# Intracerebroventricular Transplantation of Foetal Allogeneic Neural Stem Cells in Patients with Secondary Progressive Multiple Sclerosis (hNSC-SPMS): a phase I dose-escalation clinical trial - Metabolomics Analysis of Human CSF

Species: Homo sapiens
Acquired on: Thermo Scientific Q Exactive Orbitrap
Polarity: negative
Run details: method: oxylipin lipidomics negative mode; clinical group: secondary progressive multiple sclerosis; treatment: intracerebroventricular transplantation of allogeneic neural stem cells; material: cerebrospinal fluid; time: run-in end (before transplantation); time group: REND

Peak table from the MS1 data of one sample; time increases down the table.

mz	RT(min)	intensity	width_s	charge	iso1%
701.1662	5.76	2.8e5	2	1	52
423.0095	5.76	1.7e5	2	1	29
347.0112	5.76	1.4e5	2	1	23
539.0926	5.76	1.4e5	2	1	39
465.0565	5.76	1.3e5	3	1	35
304.9644	5.76	1.2e5	3	-	-
771.1166	5.76	1.1e5	2	-	-
697.1467	5.76	1.0e5	3	-	-
699.1489	5.76	9.6e4	2	1	49
695.1659	5.76	9.5e4	3	-	-
772.1173	5.76	9.1e4	2	1	76
698.1467	5.76	8.5e4	3	-	-
685.1129	5.76	8.1e4	2	-	-
644.1053	5.76	6.7e4	4	-	-
681.1510	5.76	6.3e4	4	-	-
477.3429	5.76	5.5e4	2	-	-
641.0140	5.76	5.1e4	4	1	55
350.9695	5.76	4.7e4	2	-	-
687.1129	5.76	4.5e4	2	-	-
716.1821	5.76	3.5e4	2	-	-
305.9639	5.76	3.5e4	1	-	-
453.0372	5.76	3.5e4	2	-	-
715.1818	5.76	3.4e4	3	-	-
600.0795	5.76	3.2e4	2	-	-
704.1413	5.76	3.0e4	2	-	-
519.8361	5.77	1.0e5	2	-	-
393.0168	5.77	4.2e4	2	-	-
274.9718	5.77	4.0e4	3	-	-
521.8287	5.77	2.8e4	2	-	-
121.0507	5.77	2.6e4	4	-	-
734.0654	5.78	1.3e5	5	1	48
571.1114	5.78	1.0e5	2	1	47
522.3226	5.78	9.8e4	2	1	44
463.0956	5.78	8.6e4	2	-	-
710.1656	5.78	7.4e4	3	1	53
520.8344	5.78	5.7e4	2	-	-
343.0527	5.78	5.0e4	2	-	-
415.0925	5.78	4.7e4	2	-	-
414.9984	5.78	4.6e4	2	-	-
301.0058	5.78	4.4e4	2	-	-
704.1662	5.78	4.4e4	3	-	-
312.4987	5.78	4.0e4	3	-	-
444.1024	5.78	3.7e4	2	-	-
524.3288	5.78	3.5e4	2	-	-
680.1545	5.78	3.5e4	2	-	-
141.0294	5.78	3.2e4	2	-	-
158.0452	5.78	2.0e4	5	-	-
719.1495	5.78	3.0e5	3	1	63
165.2611	5.78	1.9e5	3	-	-
696.1470	5.78	1.7e5	3	-	-
773.2061	5.78	8.0e4	2	1	54
210.0658	5.78	7.2e4	6	-	-
746.1679	5.78	6.1e4	2	-	-
519.8535	5.78	5.9e4	2	-	-
313.6566	5.78	5.4e4	3	-	-
682.1494	5.78	4.4e4	3	-	-
150.9878	5.78	4.4e4	4	-	-
169.0337	5.78	4.0e4	4	-	-
683.1484	5.78	3.2e4	2	-	-
164.8177	5.79	1.5e5	4	-	-
643.1055	5.79	1.2e5	5	-	-
167.0192	5.79	8.3e4	4	-	-
747.1689	5.79	5.0e4	2	1	73
168.0770	5.79	3.7e4	2	-	-
756.1156	5.79	7.5e4	2	1	65
137.0264	5.79	7.3e4	3	-	-
211.0458	5.79	6.4e4	3	-	-
761.1302	5.79	3.8e4	1	-	-
118.9611	5.79	3.4e4	3	-	-
100.9979	5.79	2.3e4	5	-	-
581.0495	5.80	3.3e5	5	1	54
734.0959	5.80	1.6e5	2	-	-
490.9967	5.80	1.6e5	5	1	42
735.0963	5.80	1.2e5	2	1	66
741.1176	5.80	2.9e4	1	-	-
645.1048	5.80	2.8e4	3	-	-
193.0354	5.80	2.0e4	3	-	-
255.2329	5.80	2.2e5	2	1	18
357.0140	5.80	1.4e5	3	-	-
403.3065	5.80	7.0e4	2	-	-
323.2203	5.80	3.9e4	2	-	-
587.5077	5.80	3.1e4	2	-	-
447.0643	5.81	1.3e5	5	1	40
281.2488	5.81	5.2e4	2	-	-
565.1093	5.81	4.2e4	3	-	-
326.1877	5.81	2.9e4	3	-	-
107.0350	5.81	2.5e4	7	-	-
685.1518	5.81	2.1e5	3	1	62
667.1417	5.81	2.0e5	3	1	65
223.3757	5.81	5.8e4	4	-	-
239.4452	5.81	5.5e4	3	-	-
222.6790	5.81	5.5e4	6	-	-
725.1237	5.81	3.9e4	2	-	-
585.0460	5.81	2.4e4	3	-	-
721.1267	5.82	9.9e4	2	1	73
222.6829	5.82	4.7e4	3	-	-
795.1674	5.83	1.6e5	2	1	53
793.1695	5.83	1.4e5	2	-	-
794.1708	5.83	1.3e5	2	-	-
732.1218	5.83	2.3e4	2	-	-
144.0655	5.83	2.1e4	3	-	-
625.1488	5.83	2.8e5	2	1	48
797.1270	5.83	1.9e5	3	1	68
715.1259	5.83	1.7e5	3	1	63
581.1053	5.83	7.9e4	2	1	55
283.0859	5.83	6.3e4	6	-	-
463.0594	5.83	4.3e4	3	-	-
206.9964	5.83	4.0e4	3	-	-
579.0701	5.84	3.0e5	2	1	46
761.1505	5.84	1.7e5	2	1	71
655.0671	5.84	1.3e5	3	1	46
565.0165	5.84	6.0e4	5	1	51
729.0857	5.84	3.4e4	2	-	-
141.0296	5.84	2.2e4	27	-	-
657.1591	5.84	2.4e5	14	-	-
227.0218	5.84	4.9e4	6	-	-
713.0551	5.85	6.6e4	3	1	55
749.1349	5.85	1.6e5	5	1	29
658.1594	5.86	9.2e4	15	1	40
250.1195	5.86	2.3e4	4	-	-
149.0346	5.87	9.0e4	3	-	-
779.1163	5.88	2.5e5	3	1	70
283.2643	5.88	9.8e4	5	-	-
132.0385	5.88	2.1e4	2	-	-
719.1497	5.89	2.8e5	4	1	60
773.2066	5.89	7.4e4	4	-	-
525.0774	5.89	7.2e4	2	-	-
774.2073	5.89	6.0e4	2	1	53
766.2093	5.89	5.0e4	2	-	-
196.0720	5.89	2.2e4	2	-	-
752.1944	5.89	9.7e4	2	1	69
767.2086	5.89	5.0e4	2	-	-
771.1887	5.89	2.7e4	1	-	-
228.0886	5.89	2.2e4	3	-	-
654.0873	5.90	2.7e5	5	1	51
563.1296	5.90	7.9e4	3	1	53
769.1853	5.90	4.0e4	1	-	-
713.1472	5.90	3.7e4	4	-	-
495.0489	5.90	3.2e4	2	-	-
657.0858	5.90	2.7e4	2	-	-
782.2044	5.90	2.1e4	2	-	-
193.0725	5.90	2.0e4	6	-	-
594.6337	5.91	5.4e4	2	-	-
579.1616	5.91	3.6e4	3	-	-
768.1903	5.91	2.8e4	2	-	-
591.6078	5.91	3.4e4	2	-	-
397.3322	5.91	2.2e4	1	-	-
727.1097	5.92	3.9e4	8	1	69
669.1445	5.92	3.4e4	3	-	-
466.1109	5.92	2.1e4	4	-	-
449.3126	5.92	5.3e4	4	-	-
224.1288	5.94	2.3e4	61	-	-
135.0664	5.94	2.1e4	6	-	-
226.0729	5.94	2.0e4	3	-	-
173.0348	5.95	2.2e4	9	-	-
767.5324	5.95	3.6e4	3	-	-
425.3637	5.95	2.9e4	2	-	-
741.5165	5.96	3.4e4	2	-	-
212.0574	5.96	2.1e4	5	-	-
210.1243	5.97	2.2e4	27	-	-
491.3595	5.97	7.7e4	6	1	32
781.5481	5.98	4.8e4	2	1	53
795.5636	5.99	5.0e4	3	-	-
473.4000	5.99	4.3e4	2	-	-
129.0320	5.99	4.2e4	18	-	-
769.5477	5.99	3.8e4	3	-	-
216.0888	6.00	2.2e4	7	-	-
196.0721	6.01	2.4e4	7	-	-
174.0413	6.01	2.1e4	10	-	-
146.9376	6.03	2.4e4	12	-	-
618.4777	6.03	7.0e4	4	1	41
114.0085	6.05	2.1e4	3	-	-
591.4633	6.05	2.7e4	2	-	-
499.0902	6.06	2.7e4	13	-	-
176.0710	6.06	2.1e4	4	-	-
170.1178	6.07	2.5e4	59	-	-
294.1461	6.10	2.2e4	19	-	-
157.0861	6.12	2.1e4	29	-	-
163.0697	6.14	2.0e4	16	-	-
187.9411	6.14	2.3e4	21	-	-
113.0231	6.17	2.3e4	28	-	-
154.0275	6.17	2.1e4	6	-	-
191.0568	6.18	2.2e4	25	-	-
231.9314	6.20	2.5e4	21	-	-
214.0618	6.20	2.2e4	4	-	-
155.0897	6.20	2.1e4	16	-	-
463.2341	6.24	2.8e4	52	-	-
208.0974	6.28	2.3e4	24	-	-
136.0757	6.30	2.1e4	15	-	-
258.1354	6.30	2.3e4	23	-	-
202.1079	6.31	2.5e4	59	-	-
159.0191	6.31	2.1e4	12	-	-
210.0662	6.32	2.3e4	9	-	-
146.9376	6.34	3.1e4	14	-	-
273.1359	6.35	2.1e4	28	-	-
184.0873	6.36	2.4e4	12	-	-
265.1559	6.37	2.3e4	7	-	-
141.0296	6.38	2.1e4	7	-	-
156.0194	6.38	2.2e4	4	-	-
224.0313	6.39	6.1e4	14	-	-
155.0897	6.40	2.2e4	12	-	-
122.0110	6.44	2.4e4	24	-	-
143.0478	6.44	2.2e4	16	-	-
196.1085	6.46	2.3e4	37	-	-
148.0585	6.46	2.1e4	10	-	-
120.0272	6.47	2.2e4	42	-	-
141.0547	6.47	2.0e4	10	-	-
223.0729	6.48	2.0e4	14	-	-
231.9315	6.50	2.3e4	11	-	-
251.1402	6.50	2.2e4	40	-	-
263.1515	6.52	2.1e4	22	-	-
225.1605	6.52	2.0e4	9	-	-
226.1194	6.52	2.1e4	12	-	-
340.2035	6.53	2.0e4	10	-	-
267.1353	6.54	2.1e4	41	-	-
226.0982	6.54	2.0e4	14	-	-
225.0885	6.55	2.1e4	13	-	-
182.0353	6.56	2.5e4	32	-	-
224.0935	6.56	2.3e4	21	-	-
119.0432	6.56	2.2e4	30	-	-
219.0772	6.56	2.2e4	28	-	-
161.0539	6.56	2.1e4	10	-	-
248.1041	6.56	2.1e4	11	-	-
200.0461	6.56	2.1e4	5	-	-
159.0192	6.60	2.1e4	8	-	-
210.0663	6.61	2.0e4	9	-	-
143.0478	6.61	2.2e4	9	-	-
198.0415	6.61	2.2e4	5	-	-
148.0586	6.62	2.2e4	7	-	-
220.0724	6.63	2.1e4	17	-	-
224.1036	6.65	2.2e4	26	-	-
191.0191	6.65	2.5e4	5	-	-
145.0586	6.66	2.4e4	28	-	-
231.9315	6.67	2.0e4	10	-	-
155.0897	6.68	2.2e4	7	-	-
265.1558	6.68	2.1e4	14	-	-
161.0538	6.69	2.0e4	3	-	-
156.0194	6.71	2.2e4	14	-	-
214.0618	6.73	2.0e4	4	-	-
205.0614	6.75	2.0e4	22	-	-
174.0413	6.77	2.1e4	13	-	-
187.9412	6.78	2.5e4	28	-	-
220.0724	6.80	2.1e4	3	-	-
224.0313	6.80	5.2e4	8	-	-
226.0238	6.80	2.2e4	15	-	-
200.0461	6.82	2.0e4	14	-	-
226.0983	6.82	2.1e4	15	-	-
154.0276	6.84	2.1e4	28	-	-
208.0975	6.84	2.1e4	30	-	-
224.0313	6.90	5.0e4	4	-	-
160.0389	6.90	2.2e4	6	-	-
190.0866	6.93	2.1e4	4	-	-
